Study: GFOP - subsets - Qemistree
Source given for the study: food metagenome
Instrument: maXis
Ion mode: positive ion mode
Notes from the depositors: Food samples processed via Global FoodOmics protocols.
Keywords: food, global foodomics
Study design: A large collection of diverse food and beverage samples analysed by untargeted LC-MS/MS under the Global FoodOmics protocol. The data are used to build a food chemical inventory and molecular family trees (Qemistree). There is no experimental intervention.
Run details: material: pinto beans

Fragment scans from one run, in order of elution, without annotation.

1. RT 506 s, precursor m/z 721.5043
strong (>30%): 577.5219 721.5080
medium (5-30%): 307.2899 578.5149
weak (<5%): 184.0697 239.2321 275.1996 507.4055 587.4584

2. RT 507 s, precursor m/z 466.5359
strong (>30%): 466.5349
medium (5-30%): 146.0626 188.0690 242.2827
weak (<5%): 331.2157

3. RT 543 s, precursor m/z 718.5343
strong (>30%): 306.2780 308.2953 313.2726 577.5140
medium (5-30%): 121.1004 265.2514 282.2813 283.2820 306.2325 307.2829 309.2978 314.2745 339.2917 575.5007 576.5048 578.5202
weak (<5%): 123.1142 579.5381

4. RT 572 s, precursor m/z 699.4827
strong (>30%): 699.4748
medium (5-30%): 308.2997 337.2749 599.5049 600.5045 601.5162 602.5173
weak (<5%): 149.1322 339.2869 603.5013

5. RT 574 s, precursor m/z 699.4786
strong (>30%): 699.4752
medium (5-30%): 263.2378 308.2943 599.4965 600.5038 601.5200 602.5230

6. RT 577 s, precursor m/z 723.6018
strong (>30%): 723.6010
medium (5-30%): 308.2950 309.2973 313.2745
weak (<5%): 282.2794 283.2771 310.3018 313.2231 314.2776 315.2802 623.5117 721.4982

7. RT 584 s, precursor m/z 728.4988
strong (>30%): 728.4967
medium (5-30%): 313.2695
weak (<5%): 633.4490

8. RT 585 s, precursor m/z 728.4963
strong (>30%): 728.4981
medium (5-30%): 313.2767
weak (<5%): 155.0136 629.4822 725.5298

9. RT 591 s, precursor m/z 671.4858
strong (>30%): 669.4272 671.4861
medium (5-30%): 335.2202 669.9329
weak (<5%): 282.2729 336.2237 337.2744 391.2457 575.4991 576.5067 577.5068 646.4278 646.9244 668.4015 669.8466

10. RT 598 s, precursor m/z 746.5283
strong (>30%): 308.2938 313.2733 339.2906 575.5018
medium (5-30%): 184.0731 233.1766 306.2778 309.2991 310.3016 337.2740 340.2948 389.2528 433.2335 447.2949 505.3374 563.3784 576.5063 577.5143 602.5190 603.5337 604.5356 737.5112

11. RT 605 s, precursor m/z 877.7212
strong (>30%): 283.0200 877.7256
medium (5-30%): 184.0738 261.2189 503.4063 523.4485 541.4589 577.5284 595.4709 596.4699 597.4966 598.4926 617.4557
weak (<5%): 95.0872 133.1018 263.2360 282.2820 284.0203 337.2718 600.5037 613.4856 615.4956

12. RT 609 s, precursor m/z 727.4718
strong (>30%): 727.4717
medium (5-30%): 313.2736 314.2769 704.4731
weak (<5%): 87.0444 184.0734 293.2117 308.2929 320.2570 417.2433 627.4626 629.4774 705.4707 725.4428

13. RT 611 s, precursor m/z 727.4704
strong (>30%): 727.4717
medium (5-30%): 184.0718 308.2963 313.2735 314.2773 320.2601 704.4689
weak (<5%): 339.2950 591.3713 622.0214 631.4885 649.4083 725.4303 725.8312

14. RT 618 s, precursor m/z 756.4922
strong (>30%): 184.0733 756.4914
medium (5-30%): 313.2689 335.2561 455.2176 456.2183
weak (<5%): 87.0434 146.9837 185.0749 261.2226 304.2659 314.2780 336.2551 337.2718 417.2501 437.2096 475.2881 551.5054 573.4997 575.4933 733.4901 733.9819

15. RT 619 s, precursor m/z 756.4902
strong (>30%): 184.0735 756.4918
medium (5-30%): 455.2145 733.4978
weak (<5%): 87.0434 120.9660 125.0011 185.0766 200.1239 229.1435 258.1617 261.2199 313.2698 335.2553 359.2016 456.2253 573.4928 591.3843 733.9942

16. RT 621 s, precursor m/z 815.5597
strong (>30%): 815.5583
weak (<5%): 117.0943 157.1044 184.0729 186.1249 233.1757 302.2075 337.1011 447.2848 505.3297 563.3695 621.4284 673.6154 679.4609 795.5555 813.6231

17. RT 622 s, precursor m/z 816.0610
strong (>30%): 816.0609
medium (5-30%): 184.0761 814.5502
weak (<5%): 175.1324 337.1104 389.2542 447.2881 505.3455 621.4195 679.4501 689.6466 795.5472 813.6345

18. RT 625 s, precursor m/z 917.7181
strong (>30%): 917.7210
medium (5-30%): 637.4877
weak (<5%): 263.2324 301.2182 319.2256 337.2769 338.2778 339.2874 597.4977 598.4874 599.5010 600.5019 601.5140 617.5139 618.5217 621.4924 635.5240 638.4808 877.7339 878.7349 913.7498 915.7704

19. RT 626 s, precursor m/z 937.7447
strong (>30%): 937.7482
medium (5-30%): 935.7262
weak (<5%): 149.1310 280.2634 321.2388 597.4977 599.5009 600.5084 601.5158 619.5243 639.4945 641.5173 655.4926 771.5027

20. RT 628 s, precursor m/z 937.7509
strong (>30%): 937.7443
medium (5-30%): 935.7344
weak (<5%): 184.0743 261.2230 322.2790 339.2549 597.4919 599.5139 600.4984 639.4901 641.5074 642.5106 655.4858 657.5085

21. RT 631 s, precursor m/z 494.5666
strong (>30%): 494.5646
medium (5-30%): 492.5515

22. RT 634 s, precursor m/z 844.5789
strong (>30%): 184.0731 844.5786
medium (5-30%): 842.6624
weak (<5%): 185.0765 186.1255 206.1348 389.2502 563.3744

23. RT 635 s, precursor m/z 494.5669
strong (>30%): 494.5668
medium (5-30%): 492.5520

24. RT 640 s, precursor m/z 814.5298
strong (>30%): 814.5348
medium (5-30%): 87.0448 475.2837
weak (<5%): 157.1218 184.0704 417.2437 531.4121 533.3267 591.3724 649.4073 707.4502 765.4987 791.5347

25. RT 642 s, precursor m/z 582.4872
strong (>30%): 304.2635
medium (5-30%): 305.2663 322.2747
weak (<5%): 261.2197 306.2722 558.0165

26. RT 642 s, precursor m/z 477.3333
strong (>30%): 151.0773 167.0704 251.0450 431.3536
medium (5-30%): 165.0914 177.0899 193.0834 207.1011 307.0948 363.1750 432.3569

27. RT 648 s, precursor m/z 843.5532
strong (>30%): 184.0738 843.5534
medium (5-30%): 185.0762 475.2862
weak (<5%): 87.0461 157.1233 200.1202 206.1399 258.1633 417.2488 533.3231 591.3828 649.4156 650.4210 707.4553 765.5019 820.5750 821.0551 821.5683 824.5470 841.0844 841.5573

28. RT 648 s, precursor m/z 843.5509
strong (>30%): 184.0736 843.5530
medium (5-30%): 87.0437
weak (<5%): 99.0835 157.1218 185.0746 200.1227 229.1414 359.2035 417.2492 418.2527 475.2907 476.2945 533.3262 591.3752 592.3730 649.4149 707.4609 765.5039 823.5345 841.0870 841.5870

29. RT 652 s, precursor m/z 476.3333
strong (>30%): 251.0469 307.1097 335.1300 364.1759 473.3486

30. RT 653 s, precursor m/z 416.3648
strong (>30%): 151.0752
medium (5-30%): 150.0678 152.0798 177.0905 191.1072 416.3660
weak (<5%): 122.0737 123.0794 163.0751 164.0836 192.1103 205.1219

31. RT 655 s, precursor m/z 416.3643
strong (>30%): 151.0755
medium (5-30%): 150.0680 152.0799 177.0910 191.1049 416.3643
weak (<5%): 122.0733 123.0799 163.0776 164.0850 176.0831 192.1149 205.1216

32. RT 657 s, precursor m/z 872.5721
strong (>30%): 872.5754
medium (5-30%): 184.0740 523.4507 597.4855
weak (<5%): 109.1019 200.1203 203.1267 261.2223 337.2686 417.2483 475.2833 533.3232 541.4635 591.3729 599.5103 613.4762 615.4984 649.4142 707.4638 765.4957 765.6254 870.0938

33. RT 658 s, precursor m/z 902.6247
strong (>30%): 902.6227
weak (<5%): 117.0891 186.1259 305.9766 447.2939 505.3310 563.3843 621.4133 679.4603 737.5060

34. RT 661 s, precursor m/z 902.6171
strong (>30%): 902.6215
weak (<5%): 117.0905 184.0726 186.1252 233.1747 389.2546 447.2797 505.3195 563.3871 597.4930 621.4233 679.4518 737.5128 795.5423

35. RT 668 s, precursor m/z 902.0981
strong (>30%): 902.0984
weak (<5%): 87.0450 99.0792 159.1377 184.0757 200.1255 305.9771 417.2446 475.2882 476.2917 534.3419 591.3754 649.4101 650.4130 707.4498 708.4573 765.4955 766.5029 824.5471 881.5876 899.6218 900.1288

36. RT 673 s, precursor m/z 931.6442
strong (>30%): 931.6436
medium (5-30%): 577.5212 603.5218
weak (<5%): 99.0811 101.0961 117.0905 175.1357 215.1550 389.2503 505.3400 578.5157 649.4028 679.4546 737.5047

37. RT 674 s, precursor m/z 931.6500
strong (>30%): 931.6431
weak (<5%): 186.1271 563.3782 577.5166 578.5153 603.5223 621.4214 679.4540 737.5157 795.5556

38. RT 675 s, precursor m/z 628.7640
strong (>30%): 628.7556
medium (5-30%): 447.3006 625.3030 625.3929

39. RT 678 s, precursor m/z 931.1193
strong (>30%): 931.1193
medium (5-30%): 603.5323
weak (<5%): 117.0951 200.1316 258.1641 265.2542 417.2438 418.2510 475.2874 533.3322 575.5082 577.5155 591.3681 602.5262 617.5116 649.4088 707.4560 737.5193 765.5011 929.1355

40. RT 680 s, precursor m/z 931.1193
strong (>30%): 931.1191
weak (<5%): 87.0439 99.0801 157.1214 175.1277 533.3279 575.5067 576.5072 577.5251 578.5259 591.3699 601.5208 604.5416 649.4142 707.4582 765.4877 823.5458 881.5745 907.6220 928.1454 928.6495 929.1467

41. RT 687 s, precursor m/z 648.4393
strong (>30%): 648.4404
weak (<5%): 505.3387

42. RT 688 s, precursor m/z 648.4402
strong (>30%): 648.4371
weak (<5%): 380.2384 389.2542 409.2643 438.2849 632.4327

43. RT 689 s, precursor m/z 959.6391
strong (>30%): 959.6384
weak (<5%): 87.0464 99.0809 233.1760 447.2928 475.2844 505.3314 533.3287 603.5386 707.4510 795.5551 882.5864 957.1591 957.6851

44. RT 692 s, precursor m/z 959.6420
strong (>30%): 959.6385
medium (5-30%): 957.6572
weak (<5%): 157.1182 175.1331 200.1213 261.1725 447.2979 591.3765 603.5323 707.4539 765.5107 795.5285 957.1558

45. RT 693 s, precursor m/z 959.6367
strong (>30%): 959.6412
weak (<5%): 591.3705 603.5298 604.5400 957.1753

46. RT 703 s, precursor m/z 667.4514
strong (>30%): 667.4496
weak (<5%): 409.2697 467.3162 665.5557

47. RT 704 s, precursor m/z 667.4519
strong (>30%): 667.4509
weak (<5%): 409.2627 438.2887 467.3161 496.3349 621.4269 651.4356 651.7650

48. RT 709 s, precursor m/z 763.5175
strong (>30%): 101.0707 184.0730
medium (5-30%): 102.0727 455.2177 457.2357 760.4879 760.5825 761.5859
weak (<5%): 185.0748 459.2578 551.3281 663.4393

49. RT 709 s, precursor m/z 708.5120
strong (>30%): 495.2667 551.3285 552.3361 607.3887 608.3944 663.4536 664.4561
medium (5-30%): 439.1994 496.2677 553.3321 609.3920 665.4598 708.5175
weak (<5%): 497.2664 551.2592 610.4008 705.4499

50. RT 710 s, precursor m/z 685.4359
strong (>30%): 685.4359
weak (<5%): 685.2900

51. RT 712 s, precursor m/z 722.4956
strong (>30%): 685.4363 686.4402
medium (5-30%): 495.2661 551.3245 552.3348 607.3909 608.3970 663.4595 664.4587
weak (<5%): 439.2057 496.2740 609.3966 665.4575

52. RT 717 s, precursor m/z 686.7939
strong (>30%): 686.7953
medium (5-30%): 670.7853

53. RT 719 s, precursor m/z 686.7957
strong (>30%): 686.7967
weak (<5%): 380.2534 671.4460

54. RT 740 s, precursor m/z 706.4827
strong (>30%): 706.4797
weak (<5%): 467.3172

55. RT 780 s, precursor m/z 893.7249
strong (>30%): 893.7191
weak (<5%): 319.2259 598.4844 613.4897 637.4941 891.7123

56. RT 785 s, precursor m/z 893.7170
strong (>30%): 893.7197
weak (<5%): 293.2051 319.2244 573.4966 597.4911 598.4972 613.4810 614.4796 637.4655 638.4822 891.7015
